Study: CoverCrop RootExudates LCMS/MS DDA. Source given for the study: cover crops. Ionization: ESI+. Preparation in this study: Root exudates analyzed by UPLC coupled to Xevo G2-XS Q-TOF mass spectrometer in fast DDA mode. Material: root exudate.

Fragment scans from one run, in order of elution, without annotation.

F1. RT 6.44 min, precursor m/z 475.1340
m/e,intensity
114.090,16
133.088,12
149.025,100
169.182,17
193.053,23
207.068,45
251.093,39
265.091,25
265.104,38
265.117,14
293.082,17
297.262,18
307.097,17
325.105,19
422.325,14
425.712,15
439.365,13
440.196,18

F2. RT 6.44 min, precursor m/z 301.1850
m/e,intensity
95.084,14
119.086,23
135.079,14
145.101,13
147.081,100
149.097,58
159.079,12
160.089,12
161.090,13
161.100,24
163.112,17
173.096,54
175.112,59
187.112,43
189.127,68
201.128,64
213.127,22
283.204,13

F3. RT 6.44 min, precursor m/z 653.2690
m/e,intensity
152.106,13
152.117,5
178.087,44
307.095,7
325.107,99
326.111,10
351.087,100
352.092,21
476.206,52
477.209,4
502.189,16
503.191,4

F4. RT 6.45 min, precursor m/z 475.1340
m/e,intensity
114.087,26
149.016,29
149.024,100
183.098,17
193.051,73
207.067,79
208.070,20
251.090,57
259.216,15
265.110,93
265.124,19
266.104,20
304.768,32
307.092,21
307.107,30
325.105,33
361.296,18
393.191,23

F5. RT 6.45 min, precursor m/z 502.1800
m/e,intensity
305.097,5
331.117,20
403.100,100
404.103,11

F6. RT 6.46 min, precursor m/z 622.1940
m/e,intensity
149.021,20
149.031,9
157.050,28
175.060,18
207.065,100
265.107,99
266.112,9
381.117,26
382.132,5

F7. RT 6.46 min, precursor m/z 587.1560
m/e,intensity
149.024,56
157.049,27
207.064,100
207.074,32
208.072,15
265.104,9
381.113,6
382.131,4

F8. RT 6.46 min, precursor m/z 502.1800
m/e,intensity
305.101,10
331.115,24
403.098,100
404.101,10
404.122,4

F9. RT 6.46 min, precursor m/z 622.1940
m/e,intensity
149.020,7
149.028,11
157.051,25
175.054,6
175.061,11
207.065,88
208.070,8
265.108,100
266.108,11
381.110,9
381.121,19
549.274,4

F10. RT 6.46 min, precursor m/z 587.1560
m/e,intensity
149.023,35
157.050,8
189.058,4
207.066,100
208.069,7
381.116,11
381.134,4

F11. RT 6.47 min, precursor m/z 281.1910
m/e,intensity
83.085,6
100.039,100
101.043,4
182.118,59

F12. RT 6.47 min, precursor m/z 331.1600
m/e,intensity
94.069,15
147.084,18
159.083,74
164.110,16
173.093,37
173.103,21
177.086,14
177.098,13
185.098,81
187.115,14
203.107,19
231.095,31
231.105,100
233.116,16
248.111,25
267.181,22
285.176,26
285.186,21

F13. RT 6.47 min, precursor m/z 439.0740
m/e,intensity
114.091,17
149.025,82
154.127,20
189.050,15
193.044,16
193.053,17
193.061,17
207.066,58
215.059,34
251.096,100
291.080,91
291.148,16
291.162,18
359.178,16
361.261,16
399.185,18
421.170,20
421.205,18

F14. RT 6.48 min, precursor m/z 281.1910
m/e,intensity
72.046,5
83.086,7
100.040,100
182.117,56
183.123,7

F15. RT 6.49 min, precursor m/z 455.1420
m/e,intensity
121.070,5
149.021,7
149.029,11
207.054,7
207.066,30
215.052,67
265.107,100
277.069,6
281.113,7
287.138,5
335.107,17
335.124,10
336.120,5
339.165,6
351.122,22

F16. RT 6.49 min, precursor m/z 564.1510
m/e,intensity
149.024,16
207.065,100
208.070,9
413.122,35
414.127,6

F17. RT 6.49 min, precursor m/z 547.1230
m/e,intensity
149.023,32
207.065,100
208.069,8
355.084,9
413.123,30
414.124,8

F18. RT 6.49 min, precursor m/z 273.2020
m/e,intensity
82.066,52
82.075,11
83.067,12
83.084,8
83.090,9
103.055,14
105.032,21
109.078,48
129.075,12
153.094,9
161.057,8
163.015,12
164.144,89
191.153,100
191.165,13
192.157,11
192.165,17
256.275,11

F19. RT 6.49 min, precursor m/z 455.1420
m/e,intensity
149.022,9
189.056,5
207.064,33
207.077,4
215.052,32
265.106,100
277.074,6
335.112,15
351.114,7

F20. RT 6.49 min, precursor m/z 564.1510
m/e,intensity
149.023,17
207.065,100
208.069,9
355.085,4
413.123,43
414.126,7

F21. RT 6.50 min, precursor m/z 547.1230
m/e,intensity
149.023,43
189.057,6
207.064,100
208.070,8
355.083,12
413.122,25
414.127,6

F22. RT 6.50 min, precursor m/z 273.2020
m/e,intensity
80.050,9
82.067,87
91.052,10
105.081,9
107.050,18
109.075,22
109.083,22
111.050,10
145.100,11
154.081,11
157.109,12
164.143,36
164.159,37
167.034,10
167.091,8
169.084,11
191.152,100
230.193,9

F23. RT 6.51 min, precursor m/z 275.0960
m/e,intensity
91.055,62
105.033,77
105.041,29
105.069,43
128.064,34
129.072,28
141.069,23
143.088,23
145.024,25
153.068,23
155.085,62
183.115,30
203.086,88
230.092,50
230.102,73
230.114,26
258.091,100
258.117,23

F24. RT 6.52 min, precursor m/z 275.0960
m/e,intensity
77.042,27
91.055,50
105.035,100
107.049,28
119.086,22
135.081,54
141.074,22
143.082,25
145.028,32
151.079,27
155.091,49
157.102,36
159.079,39
178.085,20
203.086,62
211.112,68
230.099,74
258.094,55

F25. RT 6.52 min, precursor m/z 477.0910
m/e,intensity
114.095,84
149.023,100
187.003,88
204.985,44
207.075,62
209.167,61
213.025,58
226.199,44
240.093,48
245.046,84
265.108,58
303.099,58
333.024,45
357.150,39
378.180,41
395.227,40
436.188,41
437.088,68

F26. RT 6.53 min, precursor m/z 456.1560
m/e,intensity
149.024,14
189.054,6
207.066,34
265.107,100
266.112,9

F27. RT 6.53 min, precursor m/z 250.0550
m/e,intensity
77.036,8
103.055,50
130.031,16
149.023,17
176.064,7
177.069,7
194.074,7
202.066,6
203.078,7
204.074,10
204.084,31
204.984,7
205.066,41
206.069,9
207.103,6
232.076,100
233.079,6
233.177,5

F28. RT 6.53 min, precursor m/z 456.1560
m/e,intensity
149.024,10
189.055,5
207.066,32
265.107,100
266.112,10

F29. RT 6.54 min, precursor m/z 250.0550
m/e,intensity
77.038,20
77.043,12
91.059,9
103.055,65
116.061,13
121.067,10
130.030,21
149.025,13
177.069,17
177.081,11
204.073,9
204.084,43
205.067,53
207.101,9
207.110,14
232.074,100
232.085,86
233.078,23

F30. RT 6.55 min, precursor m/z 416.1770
m/e,intensity
107.053,9
149.020,21
149.029,20
154.978,12
182.122,12
185.997,9
189.055,9
207.078,8
265.108,15
287.153,12
289.248,10
296.147,100
297.156,19
317.096,17
317.132,9
322.150,12
389.670,22
399.211,8

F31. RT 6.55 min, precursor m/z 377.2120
m/e,intensity
99.043,40
104.108,34
114.096,48
131.088,47
167.041,39
171.099,38
195.057,55
220.025,35
231.132,38
247.062,37
250.098,37
259.992,32
261.162,53
270.203,35
284.192,48
301.191,39
319.111,100
319.131,61

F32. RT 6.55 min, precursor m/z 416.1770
m/e,intensity
103.084,14
123.090,16
149.023,18
155.937,13
169.049,13
207.053,15
207.066,27
208.074,27
256.091,13
296.144,92
296.156,100
297.151,27
300.155,22
317.160,14
334.171,14
334.196,16
398.323,13
399.204,14

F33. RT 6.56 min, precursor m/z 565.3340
m/e,intensity
121.071,6
127.079,6
149.025,31
150.029,7
207.066,100
208.071,43
229.045,5
265.112,5
317.143,6
349.199,7
356.097,7
411.041,8
413.120,7
414.126,23
415.129,7
484.218,5
547.301,6
548.245,5

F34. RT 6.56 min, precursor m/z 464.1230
m/e,intensity
114.093,33
121.080,39
127.076,47
149.021,66
151.037,31
157.099,38
171.010,27
207.070,99
208.069,48
209.071,48
265.103,40
265.114,41
266.109,100
267.106,43
267.116,70
268.113,73
312.070,27
419.077,38

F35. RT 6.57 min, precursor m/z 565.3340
m/e,intensity
127.075,18
133.073,5
149.027,22
150.027,13
207.065,100
208.068,67
209.068,6
209.082,8
355.078,10
356.085,11
383.237,5
391.139,5
413.124,9
413.142,6
414.116,11
414.131,17
415.133,6
469.084,10

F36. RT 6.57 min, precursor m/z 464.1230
m/e,intensity
149.023,45
150.035,13
188.159,13
207.066,60
208.067,19
210.077,22
214.166,16
229.039,15
229.055,24
263.101,13
265.109,18
266.108,70
267.118,100
268.117,73
268.129,15
284.153,17
317.207,14
406.106,12

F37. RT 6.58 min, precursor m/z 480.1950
m/e,intensity
149.023,44
170.121,6
171.049,5
189.055,10
189.062,4
207.067,100
208.070,9
228.160,9
247.097,8
265.108,71
266.109,6

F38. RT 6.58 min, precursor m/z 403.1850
m/e,intensity
100.120,33
136.126,36
149.021,47
149.029,100
151.120,48
172.123,31
189.100,42
207.069,79
221.124,36
229.050,73
242.137,35
299.051,43
321.128,37
322.073,32
327.185,32
363.149,54
363.164,33
363.212,47

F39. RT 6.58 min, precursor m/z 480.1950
m/e,intensity
149.025,59
170.131,5
171.121,5
171.128,7
189.060,18
190.055,5
207.066,100
208.071,13
228.162,6
247.098,4
248.101,4
265.107,89
266.109,11
266.123,4
414.811,5
462.292,5
480.198,7

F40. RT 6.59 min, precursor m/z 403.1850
m/e,intensity
121.073,40
141.056,37
142.122,35
189.058,58
207.069,100
229.042,51
243.207,50
243.219,52
244.214,89
244.228,59
250.150,40
255.155,31
258.118,36
268.214,31
281.235,44
321.222,61
322.222,90
367.272,37

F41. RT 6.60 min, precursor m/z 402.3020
m/e,intensity
95.089,21
112.113,23
142.121,22
147.119,14
149.025,77
149.136,14
161.136,13
191.078,12
207.066,14
207.076,13
229.051,54
243.213,100
285.225,28
291.713,14
315.078,15
321.167,15
321.223,14
402.303,14

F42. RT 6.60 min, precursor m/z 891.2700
m/e,intensity
453.115,17
461.141,100
462.145,16

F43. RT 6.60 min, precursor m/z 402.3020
m/e,intensity
93.072,16
95.086,21
109.099,16
112.115,16
114.088,20
142.133,21
149.022,61
149.033,19
159.116,20
171.004,30
207.065,100
229.049,58
235.004,31
243.209,49
253.122,17
261.223,25
321.223,33
366.274,19

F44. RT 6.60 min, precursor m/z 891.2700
m/e,intensity
453.115,17
461.140,100
462.144,16

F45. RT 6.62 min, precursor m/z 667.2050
m/e,intensity
121.064,31
133.086,23
165.094,56
166.125,18
200.205,93
201.207,26
207.061,22
229.047,23
255.088,27
265.111,57
307.114,20
311.090,19
413.130,28
421.149,100
421.164,26
435.115,18
461.147,45
568.176,18

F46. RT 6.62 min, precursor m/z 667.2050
m/e,intensity
89.066,31
121.064,33
133.089,32
147.081,29
149.022,60
157.048,30
165.087,41
200.199,97
207.066,75
229.050,48
265.105,38
265.117,27
363.127,27
413.131,80
421.149,100
435.134,44
461.160,78
507.224,28

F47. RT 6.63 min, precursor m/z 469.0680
m/e,intensity
114.092,53
149.024,11
186.999,100
188.006,13
205.054,8
207.063,35
209.164,7
212.164,9
213.120,7
228.169,16
229.176,7
265.108,51
265.116,16
266.114,15
279.080,8
395.222,16
397.304,15
451.106,15

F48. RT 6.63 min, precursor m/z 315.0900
m/e,intensity
127.110,52
135.078,14
139.121,8
140.066,9
154.973,11
167.109,8
189.017,100
230.126,9
232.110,16
232.158,8
233.117,44
239.134,8
247.096,10
255.122,8
258.104,8
259.074,9
282.164,10
311.133,9

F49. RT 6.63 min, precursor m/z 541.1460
m/e,intensity
149.022,20
207.058,9
207.069,14
215.052,8
229.047,100
230.050,8
230.064,11
265.110,21
317.105,8
336.121,9
357.265,5
363.067,7
384.088,5
394.148,5
396.301,6
403.096,8
421.108,41
495.208,7

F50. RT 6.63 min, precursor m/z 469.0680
m/e,intensity
114.091,40
114.098,30
149.026,13
166.119,11
187.001,100
188.009,16
188.074,11
189.052,16
196.170,18
204.998,13
207.069,15
209.169,12
210.151,15
265.104,37
266.216,12
379.306,14
397.318,17
411.145,13

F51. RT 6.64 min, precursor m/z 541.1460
m/e,intensity
112.111,8
149.024,9
149.034,8
207.057,7
207.069,14
229.047,100
230.047,10
327.130,10
331.109,15
335.116,9
363.071,9
380.217,7
393.154,10
421.109,56
422.114,9
425.093,9
460.203,7
523.168,15

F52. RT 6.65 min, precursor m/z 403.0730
m/e,intensity
145.101,15
149.021,100
166.133,15
171.015,48
171.087,27
207.073,73
229.042,66
229.051,70
229.064,15
238.180,26
275.131,14
304.191,31
322.236,15
326.908,20
327.155,18
328.163,17
385.210,16
386.140,16

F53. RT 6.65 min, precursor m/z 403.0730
m/e,intensity
112.114,11
114.090,16
149.024,56
149.034,14
150.034,14
171.005,36
207.062,38
207.072,19
208.075,15
225.127,11
229.049,100
230.044,26
238.185,11
274.081,14
275.220,20
304.208,28
309.199,12
341.657,14

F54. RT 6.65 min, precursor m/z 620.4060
m/e,intensity
149.022,48
165.139,13
175.052,10
207.063,100
207.077,29
229.055,20
263.094,7
265.106,61
363.115,10
373.176,9
381.054,8
456.734,15
463.850,7
492.276,8
547.694,10
554.639,8
562.263,9
581.210,19

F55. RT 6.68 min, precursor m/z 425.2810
m/e,intensity
114.090,100
114.098,60
117.087,18
117.092,20
153.022,19
157.069,65
197.039,26
197.050,26
209.122,18
214.128,21
229.066,22
281.260,37
305.110,52
331.192,19
344.152,20
388.175,26
397.345,39
411.279,18

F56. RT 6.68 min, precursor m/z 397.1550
m/e,intensity
114.092,98
121.111,57
138.116,49
166.120,43
166.133,50
196.167,74
198.149,46
223.099,51
251.130,51
280.218,45
311.114,69
313.089,48
315.156,45
315.182,84
357.127,71
365.157,52
377.136,100
379.169,48

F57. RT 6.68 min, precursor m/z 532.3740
m/e,intensity
113.073,66
114.092,83
207.064,80
211.165,55
213.204,55
215.097,79
228.162,74
247.061,100
260.724,78
284.238,80
297.275,78
348.135,65
360.287,75
360.815,56
403.846,69
409.353,54
435.322,70
440.225,74

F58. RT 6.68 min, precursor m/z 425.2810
m/e,intensity
59.052,74
114.087,30
114.093,59
117.093,100
140.109,23
149.027,22
196.171,20
197.037,22
268.220,26
295.119,22
305.111,46
320.226,25
325.253,26
341.776,25
367.119,26
385.091,31
407.108,31
408.244,27

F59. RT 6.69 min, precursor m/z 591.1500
m/e,intensity
110.078,11
149.018,11
157.054,20
163.085,14
179.032,47
207.066,51
229.040,33
229.050,100
229.073,23
269.103,61
307.177,12
318.175,16
363.110,16
385.087,27
435.124,25
479.173,28
492.281,11
574.227,11

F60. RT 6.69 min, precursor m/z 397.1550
m/e,intensity
112.112,46
112.121,54
138.132,59
143.086,41
155.132,69
166.133,100
180.118,38
189.050,46
196.171,63
229.161,57
242.129,43
250.095,87
253.227,43
256.179,40
263.123,68
316.128,92
356.183,76
380.123,57

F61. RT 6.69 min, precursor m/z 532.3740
m/e,intensity
185.190,32
207.071,73
210.159,48
218.050,31
255.074,93
265.099,35
265.110,80
266.211,42
284.225,40
300.098,38
301.258,33
306.095,38
322.257,83
411.119,40
434.837,80
459.880,38
481.379,42
532.368,100

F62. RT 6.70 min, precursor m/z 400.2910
m/e,intensity
81.070,20
95.087,14
107.081,11
107.089,28
112.114,65
121.100,18
131.096,9
142.124,28
147.118,9
149.023,13
159.116,9
231.211,9
241.199,13
259.205,100
259.218,18
260.210,27
318.242,18
400.285,10

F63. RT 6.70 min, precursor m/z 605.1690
m/e,intensity
149.025,17
207.066,100
265.106,11

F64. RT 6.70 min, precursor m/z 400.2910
m/e,intensity
81.069,13
95.086,13
107.085,52
112.111,73
112.119,18
121.098,9
121.104,22
142.122,36
171.116,10
179.144,14
241.193,37
241.207,11
259.203,100
259.219,13
260.207,17
271.211,15
300.232,9
318.243,20

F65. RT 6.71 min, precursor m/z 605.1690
m/e,intensity
149.025,21
207.065,100
208.061,4
208.070,7
265.107,22

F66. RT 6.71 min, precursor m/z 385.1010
m/e,intensity
100.114,6
114.088,16
114.094,32
121.111,8
123.008,12
136.086,11
138.129,23
142.089,7
166.124,49
184.166,34
184.175,15
202.962,84
203.963,16
220.974,100
253.221,11
254.217,7
279.214,13
368.218,8

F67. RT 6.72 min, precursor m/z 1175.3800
m/e,intensity
407.117,100
770.244,30
791.236,27
796.195,33
796.232,33
796.727,44
797.206,33
984.793,57
985.300,48
985.766,39

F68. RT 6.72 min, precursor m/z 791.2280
m/e,intensity
407.110,100
408.116,12
791.234,42

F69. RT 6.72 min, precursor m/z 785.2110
m/e,intensity
339.176,1
538.982,4
562.393,2
577.066,1
621.053,9
621.078,5
622.064,1
627.257,1
703.133,30
704.143,10
736.750,2
785.215,100

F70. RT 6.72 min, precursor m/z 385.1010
m/e,intensity
88.113,9
107.088,9
114.093,57
123.007,8
138.126,17
138.133,14
156.000,25
166.119,30
166.128,33
184.170,42
202.962,100
203.964,8
220.972,72
279.210,8
285.137,9
327.212,15
368.155,8
368.173,10

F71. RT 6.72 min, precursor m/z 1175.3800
m/e,intensity
407.100,29
407.117,100
423.102,28
791.230,26
796.719,26
984.771,23
984.794,55
985.294,55
985.785,52
1049.466,22
1169.311,31

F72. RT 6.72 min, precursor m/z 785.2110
m/e,intensity
302.955,1
385.134,1
407.116,2
423.084,1
423.100,3
494.990,2
538.983,4
577.067,2
603.052,1
621.058,9
622.084,4
668.176,1
703.140,23
703.173,4
703.211,2
704.141,7
705.119,1
785.217,100

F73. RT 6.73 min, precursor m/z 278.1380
m/e,intensity
150.091,100
178.087,8
201.047,50
232.170,12
260.163,6
260.175,5

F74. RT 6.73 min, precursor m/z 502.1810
m/e,intensity
305.105,11
331.114,76
332.122,5
403.100,100
404.104,12
444.164,8
